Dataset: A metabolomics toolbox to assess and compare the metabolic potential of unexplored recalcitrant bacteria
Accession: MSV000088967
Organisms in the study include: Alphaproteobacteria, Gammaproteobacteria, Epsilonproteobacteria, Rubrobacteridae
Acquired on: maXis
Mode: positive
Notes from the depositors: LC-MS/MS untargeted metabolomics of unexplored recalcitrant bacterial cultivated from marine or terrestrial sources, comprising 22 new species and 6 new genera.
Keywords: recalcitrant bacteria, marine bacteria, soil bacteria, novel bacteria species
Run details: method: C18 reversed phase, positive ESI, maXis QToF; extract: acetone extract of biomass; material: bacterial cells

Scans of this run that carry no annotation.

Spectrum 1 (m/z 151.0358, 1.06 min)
130.016 (5), 129.021 (5), 128.019 (24), 114.988 (14), 112.006 (10), 111.010 (15), 110.009 (100), 96.988 (17), 87.993 (4), 86.992 (24), 82.014 (26), 70.979 (10), 69.983 (12), 68.982 (84), 68.016 (5), 67.019 (5), 66.019 (43)

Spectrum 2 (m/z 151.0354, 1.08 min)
132.998 (6), 130.017 (4), 129.020 (6), 128.020 (33), 114.988 (12), 112.007 (15), 111.010 (18), 110.009 (100), 100.024 (4), 98.986 (5), 96.989 (16), 86.993 (26), 82.014 (24), 70.980 (11), 69.983 (14), 68.982 (94), 68.017 (6), 67.020 (6), 66.019 (49)

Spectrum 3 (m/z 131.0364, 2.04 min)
113.059 (6), 87.099 (4), 86.096 (100), 85.065 (12)

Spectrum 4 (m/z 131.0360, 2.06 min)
113.060 (17), 93.020 (3), 87.100 (4), 86.096 (100), 85.065 (23), 67.054 (6)

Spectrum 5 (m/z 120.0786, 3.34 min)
120.081 (100), 105.045 (7), 104.058 (5), 103.055 (48), 93.070 (9), 91.054 (12), 78.985 (11), 77.039 (24)

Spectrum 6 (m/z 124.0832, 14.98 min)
124.087 (100), 122.096 (11), 83.061 (5)

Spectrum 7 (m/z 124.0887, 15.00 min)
124.087 (100), 122.096 (15), 83.060 (10)

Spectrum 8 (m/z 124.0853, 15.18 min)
124.087 (100), 122.097 (11), 83.060 (5)

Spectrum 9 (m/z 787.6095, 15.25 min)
787.605 (4), 185.077 (8), 184.073 (100), 125.000 (12), 86.096 (14)

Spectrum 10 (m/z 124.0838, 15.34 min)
124.087 (100), 122.097 (12), 83.061 (6)

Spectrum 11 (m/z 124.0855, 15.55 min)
124.087 (100), 122.096 (11), 83.060 (4)

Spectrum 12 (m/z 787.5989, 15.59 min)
787.606 (3), 185.077 (7), 184.074 (100), 125.000 (13), 86.097 (16)
